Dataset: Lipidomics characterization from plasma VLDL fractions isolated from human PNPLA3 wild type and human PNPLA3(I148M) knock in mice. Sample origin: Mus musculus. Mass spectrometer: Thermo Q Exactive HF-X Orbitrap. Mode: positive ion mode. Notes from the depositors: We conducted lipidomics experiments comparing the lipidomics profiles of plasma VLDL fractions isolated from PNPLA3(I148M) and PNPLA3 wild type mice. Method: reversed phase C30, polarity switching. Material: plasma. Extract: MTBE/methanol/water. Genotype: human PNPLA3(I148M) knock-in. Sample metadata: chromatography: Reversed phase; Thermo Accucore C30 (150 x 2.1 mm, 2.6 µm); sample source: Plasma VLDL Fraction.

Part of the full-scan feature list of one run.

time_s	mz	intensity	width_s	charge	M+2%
1176	667.6630	1.3e5	7	-	-
1176	444.3238	1.2e5	6	-	-
1176	438.2278	1.1e5	16	-	-
1178	306.0313	1.3e5	13	-	-
1178	257.1144	1.2e5	17	-	-
1178	283.0702	1.2e5	11	-	-
1178	875.7563	1.2e5	12	-	-
1178	301.1260	1.1e5	13	-	-
1179	662.6645	1.5e5	11	-	-
1179	325.2597	1.4e5	8	-	-
1179	261.1962	1.4e5	25	-	-
1179	225.2073	1.2e5	6	-	-
1179	740.5788	1.6e5	41	-	-
1179	293.1723	1.5e5	85	-	-
1179	360.3238	1.5e5	34	-	-
1179	740.7012	1.4e5	20	-	-
1179	305.0291	1.3e5	6	-	-
1179	413.3238	1.2e5	11	-	-
1179	311.2078	1.1e5	6	-	-
1179	294.2279	1.0e5	6	-	-
1180	634.6336	1.8e5	110	-	-
1180	713.6562	1.7e5	25	-	-
1180	293.1969	1.3e5	5	-	-
1180	265.1268	1.3e5	19	-	-
1181	845.7944	2.9e5	5	-	-
1181	791.6908	1.5e5	10	-	-
1181	258.1562	1.4e5	58	-	-
1181	725.6881	1.4e5	13	-	-
1181	240.1898	1.3e5	11	-	-
1182	353.1546	2.9e5	147	-	-
1182	986.8898	2.9e5	155	-	-
1182	564.5551	2.1e5	57	-	-
1182	224.9243	1.5e5	44	-	-
1182	432.2383	1.5e5	6	-	-
1183	633.6317	3.7e5	125	-	-
1183	335.9782	1.5e5	39	-	-
1183	429.3189	1.5e5	31	-	-
1183	263.1866	1.4e5	31	-	-
1184	743.6777	1.3e5	6	-	-
1184	341.2297	1.2e5	16	-	-
1184	201.1235	9.6e4	5	-	-
1185	744.6736	2.1e5	171	-	-
1185	281.2336	1.4e5	24	-	-
1185	240.1530	1.2e5	16	-	-
1185	250.1296	1.1e5	7	-	-
1186	746.5633	1.3e5	25	-	-
1186	211.1441	1.2e5	6	-	-
1187	220.1057	1.3e5	8	-	-
1188	230.2479	1.6e5	15	-	-
1188	577.5680	1.5e5	20	-	-
1188	766.7174	1.5e5	60	-	-
1188	293.1969	1.3e5	9	-	-
1188	275.1465	1.3e5	6	-	-
1189	477.4783	2.1e5	56	-	-
1189	968.7705	1.9e5	7	-	-
1189	221.1759	1.9e5	391	-	-
1189	263.1492	1.8e5	62	-	-
1189	338.1080	1.5e5	73	-	-
1189	364.3054	1.2e5	5	-	-
1189	673.6975	1.1e5	11	-	-
1190	381.3405	1.9e5	16	-	-
1190	323.2190	1.6e5	28	-	-
1190	343.1537	1.4e5	19	-	-
1190	706.5943	1.4e5	13	-	-
1190	329.1570	1.3e5	19	-	-
1190	432.2385	1.2e5	7	-	-
1190	235.1916	1.1e5	8	-	-
1191	222.1714	1.3e5	32	-	-
1192	212.1758	1.6e5	76	-	-
1192	321.2643	1.6e5	16	-	-
1192	283.1874	1.4e5	16	-	-
1193	680.5788	3.7e5	156	-	-
1193	202.1381	2.0e5	473	-	-
1193	209.1649	1.4e5	23	-	-
1194	373.1832	1.4e5	22	-	-
1194	264.1811	1.3e5	15	-	-
1194	497.4246	1.3e5	30	-	-
1194	393.2975	1.1e5	12	-	-
1194	557.4466	1.1e5	8	-	-
1195	409.3121	3.5e5	192	-	-
1195	740.5782	1.7e5	11	-	-
1195	222.1348	1.6e5	33	-	-
1195	662.6644	1.5e5	9	-	-
1195	257.1724	1.5e5	61	-	-
1195	801.4948	1.5e5	28	-	-
1195	294.2279	1.3e5	10	-	-
1195	283.0701	1.3e5	17	-	-
1195	241.0957	2.2e5	192	-	-
1195	432.2807	2.0e5	102	-	-
1195	281.1597	1.7e5	47	-	-
1195	331.2092	1.7e5	65	-	-
1195	751.6331	1.6e5	46	-	-
1195	341.2299	1.6e5	20	-	-
1195	278.2690	1.5e5	33	-	-
1195	321.2039	1.5e5	11	-	-
1195	270.1560	1.4e5	14	-	-
1195	270.1425	1.3e5	15	-	-
1196	545.5412	1.6e5	29	-	-
1196	304.1213	1.3e5	7	-	-
1197	265.2387	1.9e5	368	-	-
